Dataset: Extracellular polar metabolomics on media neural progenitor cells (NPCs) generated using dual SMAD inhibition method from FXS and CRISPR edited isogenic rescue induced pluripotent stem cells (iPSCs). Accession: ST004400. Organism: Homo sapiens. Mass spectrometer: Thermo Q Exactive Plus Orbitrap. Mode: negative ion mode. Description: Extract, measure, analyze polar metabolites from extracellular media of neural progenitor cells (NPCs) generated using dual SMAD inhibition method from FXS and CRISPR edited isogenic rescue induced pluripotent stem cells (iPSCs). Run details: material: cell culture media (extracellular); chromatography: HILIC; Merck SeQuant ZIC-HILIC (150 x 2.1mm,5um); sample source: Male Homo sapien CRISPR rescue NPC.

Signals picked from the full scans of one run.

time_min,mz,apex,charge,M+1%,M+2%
8.08,127.002,7.6e4,-,-,-
8.08,243.030,7.5e4,-,-,-
8.08,335.082,6.1e4,-,-,-
8.08,299.098,6.1e4,-,-,-
8.08,418.159,6.0e4,-,-,-
8.08,418.192,5.8e4,-,-,-
8.08,362.008,1.1e5,-,-,-
8.08,335.095,8.7e4,-,-,-
8.08,493.164,7.4e4,-,-,-
8.10,72.016,3.7e5,-,-,-
8.10,225.061,2.7e5,-,-,-
8.10,221.012,2.4e5,-,-,-
8.10,127.039,1.8e5,-,-,-
8.10,563.128,1.3e5,1,28,-
8.10,446.085,1.2e5,1,22,-
8.10,363.004,8.6e4,-,-,-
8.10,205.051,8.3e4,-,-,-
8.10,181.050,7.8e4,-,-,-
8.10,146.024,7.0e4,-,-,-
8.10,248.080,1.3e5,-,-,-
8.10,427.072,1.0e5,1,13,-
8.12,145.069,5.9e5,-,-,-
8.12,308.099,2.9e5,1,8,-
8.12,94.976,2.6e5,-,-,-
8.12,132.037,2.4e5,-,-,-
8.12,360.011,2.3e5,-,-,-
8.12,110.974,1.7e5,-,-,-
8.12,145.084,1.3e5,-,-,-
8.12,385.115,1.1e5,-,-,-
8.12,147.055,9.8e4,-,-,-
8.12,95.009,9.5e4,-,-,-
8.12,167.034,9.4e4,-,-,-
8.12,278.981,8.9e4,-,-,-
8.12,173.957,8.6e4,-,-,-
8.12,454.139,6.6e4,-,-,-
8.13,403.103,7.1e5,-,-,-
8.13,555.154,1.3e5,1,22,-
8.13,554.158,6.6e4,-,-,-
8.15,77.968,6.8e5,-,-,-
8.15,78.965,4.7e5,-,-,-
8.15,84.044,4.4e5,-,-,-
8.15,151.050,3.9e5,-,-,-
8.15,145.118,3.8e5,-,-,-
8.15,239.064,2.0e5,-,-,-
8.15,178.071,1.8e5,-,-,-
8.15,163.049,1.7e5,-,-,-
8.15,456.984,1.3e5,1,25,-
8.15,97.180,1.3e5,-,-,-
8.15,94.950,9.0e4,-,-,-
8.15,247.093,8.5e4,-,-,-
8.15,251.070,7.3e4,-,-,-
8.15,493.120,7.2e4,1,43,39
8.15,250.072,6.0e4,-,-,-
8.15,356.150,1.9e5,-,-,-
8.15,281.027,7.8e4,-,-,-
8.17,145.044,7.0e5,-,-,-
8.17,170.045,6.4e5,-,-,-
8.17,100.039,5.5e5,-,-,-
8.17,144.029,4.9e5,-,-,-
8.17,122.035,4.7e5,-,-,-
8.17,145.077,4.5e5,-,-,-
8.17,130.040,3.8e5,-,-,-
8.17,481.165,3.2e5,-,-,-
8.17,217.082,3.1e5,-,-,-
8.17,173.056,2.7e5,-,-,-
8.17,97.039,2.4e5,-,-,-
8.17,286.060,1.9e5,-,-,-
8.17,196.061,1.6e5,-,-,-
8.17,221.067,8.9e4,-,-,-
8.17,323.109,6.4e4,-,-,-
8.17,495.164,3.7e5,1,21,-
8.17,289.104,1.6e5,1,14,-
8.17,382.048,1.1e5,-,-,-
8.19,200.056,7.4e5,-,-,-
8.19,121.028,6.0e5,-,-,-
8.19,126.002,4.3e5,-,-,-
8.19,126.018,4.2e5,-,-,-
8.19,333.111,4.0e5,-,-,-
8.19,314.117,3.3e5,1,18,-
8.19,292.059,2.9e5,1,8,-
8.19,475.147,2.6e5,1,23,-
8.19,230.067,2.6e5,-,-,-
8.19,229.083,2.0e5,1,6,-
8.19,211.072,2.0e5,-,-,-
8.19,128.047,1.9e5,-,-,-
8.19,228.099,1.5e5,-,-,-
8.19,271.094,1.4e5,-,-,-
8.19,108.055,1.2e5,-,-,-
8.19,138.055,1.1e5,-,-,-
8.19,254.115,1.1e5,-,-,-
8.19,263.125,8.2e4,-,-,-
8.19,249.089,8.1e4,-,-,-
8.19,353.090,7.4e4,-,-,-
8.19,308.126,6.8e4,-,-,-
8.19,321.032,6.7e4,-,-,-
8.20,458.125,1.2e5,-,-,-
8.20,494.168,1.0e5,-,-,-
8.20,432.130,7.5e4,-,-,-
8.20,649.214,7.0e4,-,-,-
8.22,99.055,3.1e5,-,-,-
8.22,126.055,2.7e5,-,-,-
8.22,72.044,1.4e5,-,-,-
8.22,332.115,1.2e5,-,-,-
8.22,314.103,7.0e4,-,-,-
8.22,315.100,1.8e5,1,12,-
8.22,607.228,1.4e5,1,24,-
8.22,461.168,1.3e5,-,-,-
8.22,329.078,8.8e4,-,-,-
8.24,79.956,2.8e5,-,-,-
8.24,125.010,2.3e5,-,-,-
8.24,306.077,1.9e5,-,-,-
8.24,313.101,1.3e5,-,-,-
8.24,329.087,1.1e5,-,-,-
8.24,223.051,6.4e4,-,-,-
8.26,145.068,6.6e5,-,-,-
8.26,145.116,5.5e5,-,-,-
8.26,291.131,3.1e5,-,-,-
8.26,627.221,3.0e5,1,34,25
8.26,168.014,2.2e5,-,-,-
8.26,201.019,2.0e5,-,-,-
8.26,185.041,1.6e5,-,-,-
8.26,209.093,1.2e5,-,-,-
8.26,238.108,1.1e5,-,-,-
8.26,117.054,8.6e4,-,-,-
8.26,482.168,7.4e4,-,-,-
8.26,127.095,6.7e4,-,-,-
8.26,126.010,6.1e4,-,-,-
8.26,293.099,5.9e4,-,-,-
8.27,643.198,1.2e5,-,-,-
8.27,540.054,8.1e4,1,22,-
8.29,141.018,4.3e5,-,-,-
8.29,145.073,3.8e5,-,-,-
8.29,529.159,1.7e5,1,20,-
8.29,236.104,1.4e5,-,-,-
8.29,181.061,1.1e5,-,-,-
8.29,557.145,6.5e4,-,-,-
8.29,662.102,6.9e4,1,31,-
8.31,272.078,4.4e5,1,15,-
8.31,108.044,3.0e5,-,-,-
8.31,320.027,1.9e5,-,-,-
8.31,132.029,1.5e5,-,-,-
8.31,180.066,1.4e5,-,-,-
8.31,148.062,1.2e5,-,-,-
8.31,141.066,1.1e5,-,-,-
8.31,70.028,9.7e4,-,-,-
8.31,256.083,6.0e4,-,-,-
8.32,258.062,1.0e5,-,-,-
8.33,91.029,6.9e5,-,-,-
8.33,311.110,3.2e5,1,12,-
8.33,238.072,2.4e5,-,-,-
8.33,253.083,2.0e5,-,-,-
8.33,94.976,1.7e5,-,-,-
8.33,108.055,1.7e5,-,-,-
8.33,255.099,1.5e5,1,8,-
8.33,94.983,1.4e5,-,-,-
8.33,137.071,1.3e5,-,-,-
8.33,182.045,1.0e5,-,-,-
8.33,150.041,8.6e4,-,-,-
8.34,613.206,7.6e4,1,27,-
8.36,171.077,1.5e5,-,-,-
8.36,140.071,1.4e5,-,-,-
8.36,378.994,1.2e5,-,-,-
8.36,165.066,1.2e5,-,-,-
8.36,329.124,6.2e4,-,-,-
8.36,467.149,6.1e4,-,-,-
8.38,148.051,7.5e5,-,-,-
8.38,134.035,7.0e5,-,-,-
8.38,136.050,6.9e5,-,-,-
8.38,157.051,6.8e5,-,-,-
8.38,120.055,6.6e5,-,-,-
8.38,92.024,6.1e5,-,-,-
8.38,159.067,5.7e5,-,-,-
8.38,105.045,5.5e5,-,-,-
8.38,150.066,4.9e5,-,-,-
8.38,95.024,4.6e5,-,-,-
8.38,175.062,4.4e5,-,-,-
8.38,108.019,4.4e5,-,-,-
8.38,186.078,4.3e5,-,-,-
8.38,110.035,4.0e5,-,-,-
8.38,82.040,3.8e5,-,-,-
8.38,124.050,3.4e5,-,-,-
8.38,162.066,3.3e5,-,-,-
8.38,189.077,3.3e5,-,-,-
8.38,404.105,3.2e5,1,18,3
8.38,177.077,3.1e5,-,-,-
8.38,149.045,3.0e5,-,-,-
8.38,146.071,2.8e5,-,-,-
8.38,202.073,2.5e5,-,-,-
8.38,138.066,2.5e5,-,-,-
8.38,144.056,2.3e5,-,-,-
8.38,160.051,2.3e5,-,-,-
8.38,135.055,2.3e5,-,-,-
8.38,173.082,2.2e5,-,-,-
8.38,210.078,2.2e5,-,-,-
8.38,188.056,2.2e5,-,-,-
8.38,190.073,2.2e5,-,-,-
8.38,146.035,2.0e5,-,-,-
8.38,496.179,2.0e5,-,-,-
8.38,201.077,2.0e5,-,-,-
8.38,139.050,2.0e5,-,-,-
